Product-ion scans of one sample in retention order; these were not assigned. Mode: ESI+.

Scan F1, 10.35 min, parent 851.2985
549.4879 = 19, 550.4913 = 59, 551.4950 = 69, 552.5039 = 22, 553.5087 = 14, 575.5026 = 20, 576.5070 = 72, 577.5110 = 100, 578.5195 = 61, 579.5253 = 60, 580.5283 = 11, 604.5384 = 10, 605.5413 = 14, 833.7510 = 6

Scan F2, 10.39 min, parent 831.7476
263.2411 = 3, 547.4803 = 2, 549.4886 = 19, 551.5028 = 29, 575.4971 = 53, 577.5204 = 17, 690.6347 = 4, 690.6586 = 3, 813.7222 = 2, 813.7395 = 3, 831.7373 = 100

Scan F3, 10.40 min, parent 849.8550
239.2361 = 3, 263.2363 = 5, 313.2733 = 3, 548.4745 = 4, 549.4864 = 32, 550.4893 = 47, 551.5013 = 43, 552.5043 = 60, 575.5009 = 73, 576.5047 = 100, 577.5165 = 30, 578.5197 = 48, 603.5330 = 5, 604.5370 = 14, 832.7454 = 9, 847.0657 = 4

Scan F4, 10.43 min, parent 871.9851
184.0729 = 100, 185.0760 = 10, 550.4893 = 4, 573.4785 = 10, 573.5057 = 8, 574.4780 = 4, 575.4951 = 11, 599.4985 = 7, 600.4972 = 10, 600.5402 = 11, 601.5118 = 12, 686.5892 = 8, 686.6226 = 11, 687.6147 = 10, 854.7286 = 10, 854.7601 = 5

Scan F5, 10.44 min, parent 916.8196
611.8787 = 30, 612.8853 = 100, 613.8922 = 58, 614.8932 = 5, 916.8173 = 46

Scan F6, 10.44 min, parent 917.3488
611.8781 = 11, 612.8847 = 85, 613.8925 = 58, 614.8931 = 7, 917.3458 = 100

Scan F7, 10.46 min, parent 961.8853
102.1277 = 12, 103.1309 = 4, 873.7009 = 4, 874.7059 = 8, 874.7436 = 4, 879.7424 = 100, 926.7797 = 7, 944.8165 = 6

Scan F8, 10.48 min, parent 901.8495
263.2368 = 9, 264.2403 = 4, 265.2523 = 6, 339.2896 = 8, 340.2932 = 4, 575.5044 = 4, 576.5076 = 7, 577.5205 = 4, 578.5229 = 10, 599.5034 = 22, 600.5067 = 32, 601.5169 = 85, 602.5206 = 100, 603.5333 = 60, 604.5359 = 75, 605.5565 = 5, 606.5491 = 10, 627.5356 = 7, 628.5387 = 16, 866.7695 = 15, 884.7774 = 79, 898.9303 = 8

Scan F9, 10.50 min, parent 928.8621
289.2514 = 3, 290.2556 = 3, 339.2886 = 3, 599.5030 = 6, 600.5061 = 19, 601.5140 = 32, 602.5218 = 43, 603.5270 = 54, 604.5372 = 37, 605.5403 = 36, 627.5339 = 29, 628.5373 = 79, 629.5416 = 95, 630.5533 = 53, 631.5566 = 60, 632.5693 = 5, 633.5721 = 5, 655.5539 = 3, 893.7862 = 16, 910.7928 = 3, 911.7970 = 100, 925.8568 = 6

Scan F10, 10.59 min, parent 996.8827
88.1133 = 12, 136.0238 = 2, 137.0651 = 2, 577.5312 = 3, 856.7420 = 2, 881.7535 = 1, 936.7507 = 2, 937.7078 = 1, 957.7927 = 2, 958.7234 = 2, 979.7531 = 1, 996.8970 = 100

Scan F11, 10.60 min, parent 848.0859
184.0740 = 23, 547.4571 = 4, 547.4868 = 8, 548.4625 = 16, 548.4863 = 6, 549.4836 = 53, 549.5126 = 7, 550.4859 = 33, 550.5128 = 6, 551.4686 = 6, 551.5009 = 25, 573.4835 = 4, 573.5010 = 13, 574.4786 = 57, 575.4994 = 100, 575.5306 = 17, 576.4824 = 10, 576.5060 = 29, 576.5333 = 4, 577.5163 = 29, 601.5044 = 16, 602.5070 = 7, 603.5242 = 11, 661.6050 = 5, 662.5950 = 14, 662.6385 = 20, 760.5931 = 52, 830.7189 = 25

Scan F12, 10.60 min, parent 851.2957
549.4850 = 4, 551.5029 = 46, 552.5056 = 14, 577.5179 = 100, 578.5220 = 32

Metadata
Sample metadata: run type: pooled QC
Dataset: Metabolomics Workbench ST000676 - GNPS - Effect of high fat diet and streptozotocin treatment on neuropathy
